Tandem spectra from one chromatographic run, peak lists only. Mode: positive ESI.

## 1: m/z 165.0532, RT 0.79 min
     peak_mz    Rel. Int.
=========================
     165.054          100
     120.081           20
     135.044            8
     137.062            5
     103.053            3
     107.042            2
     109.069            2
     106.022            2
     148.075            2
     141.063            1
     146.961            1
     149.054            1

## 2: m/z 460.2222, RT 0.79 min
     peak_mz    Rel. Int.
=========================
     255.095          100
     228.121           46
     256.099           14
     229.125            9
     230.133            3
     255.157            3
     193.164            3
     257.132            2
     258.096            2
     228.244            2
     253.071            2
     399.183            2
     322.150            2

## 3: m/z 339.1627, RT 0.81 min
     peak_mz    Rel. Int.
=========================
     175.119          100
     339.167           39
     176.122           12
     158.090            5
     116.069            4
     165.052            3
     130.095            3
     175.152            3
     128.071            2
     281.122            2
     171.102            2
     235.110            2
     220.870            2
     106.051            1
     177.122            1
     228.119            1
     268.096            1
     174.110            1
     296.059            1
     206.138            1
     202.960            1

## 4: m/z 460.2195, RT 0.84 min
     peak_mz    Rel. Int.
=========================
     255.096          100
     228.122           70
     256.097           15
     206.140            6
     255.155            5
     300.101            4
     242.125            3
     431.243            3
     251.134            3
     223.110            2
     229.120            2
     197.961            2
     201.125            2
     353.150            2
     209.086            2
     257.947            2
     230.100            2
     257.097            2
     230.122            2
     254.962            2
     254.305            2
     176.128            1
     249.104            1
     388.108            1
     429.029            1

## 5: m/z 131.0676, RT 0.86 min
     peak_mz    Rel. Int.
=========================
     131.071          100
     113.059           39
     113.970           16

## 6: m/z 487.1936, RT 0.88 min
     peak_mz    Rel. Int.
=========================
     255.096          100
     253.064           14
     449.221           12
     228.120           11
     116.072            9
     244.086            9
     201.060            8
     227.076            8
     285.079            6
     321.079            6
     390.150            6
     485.205            6
     256.100            6
     257.241            6
     401.142            5
     206.124            5
     416.215            5
     357.116            5
     284.185            5
     485.164            5
     344.141            4
     327.011            4
     260.072            2

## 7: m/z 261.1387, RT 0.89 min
     peak_mz    Rel. Int.
=========================
     243.136          100
     141.064           30
     196.143           25
     214.070           16
      84.044           15
     259.119           13
     242.048           12
     225.127           12
     171.074           11
     167.081           10
     197.133            8
     242.139            7
     244.155            4
     203.137            3

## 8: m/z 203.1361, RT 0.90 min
     peak_mz    Rel. Int.
=========================
     157.134          100
     132.102           99
     140.111           54
     174.117           51
     188.132           41
     137.996           37
     134.106           37
     177.016           32
     168.103           31
     146.061           29
      76.075           28
     144.109           20
     186.107           20
     188.026           15
     189.112           12

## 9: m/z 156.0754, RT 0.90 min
     peak_mz    Rel. Int.
=========================
     156.076          100

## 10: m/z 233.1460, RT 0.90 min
     peak_mz    Rel. Int.
=========================
     141.065          100
     233.149           15
     142.069           11
     165.061            4
     188.993            4
     216.092            4
     129.103            4
     187.148            4
     202.064            3
     186.107            3
     126.132            2
     175.124            2
     176.159            2

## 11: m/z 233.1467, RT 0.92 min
     peak_mz    Rel. Int.
=========================
     141.065          100
     233.148           17
     184.002            8
     215.908            8
     132.104            7
     188.131            7
     113.960            6

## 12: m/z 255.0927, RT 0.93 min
     peak_mz    Rel. Int.
=========================
     255.093          100
     239.154           26
      85.099           25
     253.049           20
     225.111           19
     123.116           18
     219.202           18
     213.907           16
     196.220           16
     232.084           13
     204.996           13
     238.131           12
     241.118            9

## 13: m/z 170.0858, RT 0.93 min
     peak_mz    Rel. Int.
=========================
     165.055          100
     166.060           17
     135.043           13
     160.054           12
     113.962            7
     125.043            7
      87.100            7
      95.053            6
     130.097            5
     106.037            5
     157.108            5
     109.063            4
     158.089            4
     137.062            4
     105.032            4

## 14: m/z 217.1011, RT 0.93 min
     peak_mz    Rel. Int.
=========================
     160.999          100
     171.099           97
     172.035           88
     163.109           78

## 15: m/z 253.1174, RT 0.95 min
     peak_mz    Rel. Int.
=========================
     206.138          100
     207.149           53
      76.078           47
     166.090           35
     225.117           32
     209.102           30
     235.204           28
     146.097           27
     184.110           23
     208.129           14
     209.049           10

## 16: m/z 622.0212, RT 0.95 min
     peak_mz    Rel. Int.
=========================
     622.028          100
     540.004           21
     309.959           21
     414.163           17
     251.070           14
     241.085           13
     290.941           13
     183.948           13
     228.118           13
     208.964           12
     245.938           12
     415.974           12
     270.921           12
     243.106           12
     219.078           11
     339.155           10
     344.038           10
     419.108           10
     351.965            9
     372.203            9
     373.972            9
     455.171            9
     330.029            8
     558.011            8
     475.999            7
     393.963            5
     296.158            4
     225.926            3

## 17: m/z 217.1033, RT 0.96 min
     peak_mz    Rel. Int.
=========================
     217.105          100
     121.105           15
     157.108           14
     125.988           13
     113.962           11
     157.964           11
     125.022           10
     191.069           10
     116.024            9
     120.086            7

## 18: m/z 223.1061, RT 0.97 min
     peak_mz    Rel. Int.
=========================
     223.104          100
     120.082           94
     188.123           71
     119.855           38
     158.094           29
     125.982           27
     121.080           11
     102.065            9
     208.210            7

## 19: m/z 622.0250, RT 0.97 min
     peak_mz    Rel. Int.
=========================
     622.030          100
     267.937           10
     331.952            7
     351.962            7
     460.184            7
     134.038            6
     528.359            6
     374.141            6
     416.168            5
     579.131            5
     248.984            5
     229.924            5
     398.087            5
     342.049            5
     574.176            5
     270.082            4
     415.214            4
     228.118            4
     462.245            4
     457.240            4
     151.101            4
     419.220            4
     529.371            4
     227.987            3
     359.230            3
     227.926            2
     206.144            1

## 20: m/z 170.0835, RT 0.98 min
     peak_mz    Rel. Int.
=========================
     165.054          100
     116.072           18
     166.059           14
     135.043           13
     109.064            7
     157.108            7
     170.082            7
      94.985            6
     114.101            6
     137.053            5

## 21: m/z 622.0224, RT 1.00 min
     peak_mz    Rel. Int.
=========================
     622.027          100
     540.008           13
     206.138           12
     247.932            8
     274.930            7
     477.985            7
     478.966            6
     304.146            6
     395.955            5
     416.112            5
     394.973            5
     411.985            5
     383.084            5
     186.960            5
     249.080            5
     387.178            5
     212.049            5
     287.950            5
     320.181            5
     393.971            5
     260.056            5
     379.974            5
     558.026            5
     339.179            4
     415.022            4
     604.052            4
     416.166            4
     417.235            4
     475.996            4
     575.152            4
     245.938            3
     307.938            3
     135.886            3
     525.851            3
     377.097            2
     557.987            2

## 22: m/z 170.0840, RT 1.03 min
     peak_mz    Rel. Int.
=========================
     165.054          100
     116.073           28
     137.062           19
     105.034           17

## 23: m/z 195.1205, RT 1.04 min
     peak_mz    Rel. Int.
=========================
     195.120          100
     177.011           30
     131.084           27
     179.073           26
     107.070           24
      98.059           18
     133.081           11

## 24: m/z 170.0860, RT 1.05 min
     peak_mz    Rel. Int.
=========================
     165.055          100
     166.057           23
     167.063            9
     166.087            6
     160.047            5
     137.057            4
     130.096            4
     116.072            3
      98.069            3
     134.041            3
     112.088            3
     135.048            2

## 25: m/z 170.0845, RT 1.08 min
     peak_mz    Rel. Int.
=========================
     165.054          100
     116.072           18
     130.096            6
     117.080            5
     105.036            4
     166.058            3
     136.051            3
     138.061            3
     135.037            3
      85.019            2
     167.977            2
     110.004            2
     165.093            2
     159.086            1
     137.059            1
     165.882            1
     118.935            1
     144.092            1

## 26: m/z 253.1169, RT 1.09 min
     peak_mz    Rel. Int.
=========================
     253.121          100
     207.143           97
     131.031           37
     206.134           33
     208.115           31
     183.114           28
     120.081           28
     166.085           26
     235.114           23
     236.103           21
     207.104            5

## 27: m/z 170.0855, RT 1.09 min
     peak_mz    Rel. Int.
=========================
     165.054          100
     166.057           27
     158.091           11
     137.057            8
     135.044            7
     109.066            7
     106.041            7
     105.029            6
     125.063            5
      96.052            4
     125.109            3
     167.060            3
     130.098            2
     165.145            1
     146.065            1

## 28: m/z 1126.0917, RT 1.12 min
     peak_mz    Rel. Int.
=========================
     205.099          100
     188.072           51
     206.103           30
     922.013           20
     228.122           12
     923.006           11
     190.075            9
     189.077            8
     205.197            7
    1001.071            7
     339.162            7
     368.215            6
     921.058            6
     617.929            6
     678.521            5
     922.093            5
    1008.013            5
     943.982            4
     999.967            4
     814.915            4
     923.107            3
     803.968            3
     841.261            3
     718.991            2
     925.564            2
     862.852            2
     205.234            2
     721.497            1

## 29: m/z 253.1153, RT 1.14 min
     peak_mz    Rel. Int.
=========================
     253.116          100
     166.083           54
     157.082           21
     207.143           18
     137.984           17
     120.081           16
     235.071           16
     219.957           16
     236.112           14
     207.106           12
     206.138           11
     167.087           10

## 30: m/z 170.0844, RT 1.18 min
     peak_mz    Rel. Int.
=========================
     165.055          100
     116.070           25
     135.046            9
     167.055            7
     166.051            6
     148.021            6
     107.050            5
     158.090            2
     143.116            2
     165.161            1

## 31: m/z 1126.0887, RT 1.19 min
     peak_mz    Rel. Int.
=========================
     205.099          100
     922.010           44
     188.071           34
     188.129            6
     679.018            6
     759.777            5
     601.896            5
     809.182            5
     827.921            5
     206.107            5
     499.949            5
     719.175            5
     789.972            5
     677.984            4
     922.976            4
     721.042            4
     700.153            4
    1017.965            4
     226.103            4
     474.055            3
     440.938            3
    1032.987            3
     921.938            3
     284.866            3
     206.873            2
     743.677            1

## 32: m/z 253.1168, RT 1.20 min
     peak_mz    Rel. Int.
=========================
     253.115          100
     166.087           74
     120.084           27
     123.113           19
      88.038           16
     229.063           14
     188.143           12
     113.962            9
     207.145            8
     121.078            4

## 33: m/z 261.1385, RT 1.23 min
     peak_mz    Rel. Int.
=========================
     132.102          100
     130.051           37
     150.112           35
     219.924           35
     221.116           32
     175.121           28
     180.958           24
     206.140           16

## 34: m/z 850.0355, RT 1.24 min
     peak_mz    Rel. Int.
=========================
     808.004          100
     675.985           20
     175.119           18
     173.988           17
     339.153           15
     757.025           15
     677.982           14
     349.132           14
     563.955           14
     850.030           14
     226.111           13
     808.981           13
     483.010           12
     411.935           12
     543.037           11
     625.069           11
     543.962           10
     429.950           10
     559.004            9
     631.290            9
     463.973            7
     650.287            4
     810.290            4

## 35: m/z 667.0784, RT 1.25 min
     peak_mz    Rel. Int.
=========================
     622.032          100
     540.006           24
     513.611           13
     303.092           11
     166.001           11
     288.929           10
     283.061           10
     200.117           10
     567.534            9
     623.031            9
     328.131            8
     367.072            8
     241.943            7
     621.958            7
     358.145            7
     628.894            7
     637.225            6
     607.048            6
     565.823            6
     481.173            5
     586.841            5
     288.112            5
     332.991            3
     455.994            2

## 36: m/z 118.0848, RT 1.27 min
     peak_mz    Rel. Int.
=========================
     118.085          100
     118.103           26
     118.135           12

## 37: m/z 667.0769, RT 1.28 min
     peak_mz    Rel. Int.
=========================
     622.031          100
     175.120           22
     623.019           21
     230.067           12
     393.969           11
     228.208           11
     423.216           11
     477.991           11
     413.970            8
     621.761            8
     498.075            7
     229.923            7
     540.010            7
     621.954            7
     307.952            7
     337.102            7
     339.165            7
     440.703            7
     493.931            7
     534.961            7
     624.027            7
     309.931            6
     574.000            6
     464.102            6
     243.939            5
     323.013            5
     370.066            5
     356.036            4
     625.980            3
     623.650            3
     622.653            3
     293.135            3

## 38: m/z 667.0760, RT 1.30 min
     peak_mz    Rel. Int.
=========================
     622.027          100
     623.043           13
     455.985           10
     622.091            9
     176.126            9
     228.970            8
     495.985            8
     640.116            8
     311.052            8
     462.012            7
     342.062            7
     558.016            7
     502.908            7
     352.938            6
     352.059            6
     465.109            6
     528.083            5
     393.965            5
     475.999            5
     336.941            5
     484.188            5
     454.056            4
     194.836            4
     578.024            4
     426.946            3
     456.986            3
     622.473            3
     533.050            3

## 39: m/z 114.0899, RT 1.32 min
     peak_mz    Rel. Int.
=========================
     114.091          100
     113.960           14
     114.266            4
     114.390            2

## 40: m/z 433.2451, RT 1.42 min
     peak_mz    Rel. Int.
=========================
     228.121          100
     205.094           28
     188.068           20
     228.089            5
     398.032            5
     229.166            5
     229.119            5
     163.143            4
     196.110            4
     253.208            4
     393.087            4
     206.102            4
     249.157            3
     303.129            3
     360.029            3
     301.134            3
     416.201            3
     227.077            2
     227.851            2
     249.060            2
     230.883            1
     250.150            1

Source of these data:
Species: Homo sapiens
Instrument: maXis
Preparation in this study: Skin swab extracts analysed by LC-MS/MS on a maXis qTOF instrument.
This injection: material: skin swab extract
Data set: skin swabs
Tags: skin swabs, lesions
Accession: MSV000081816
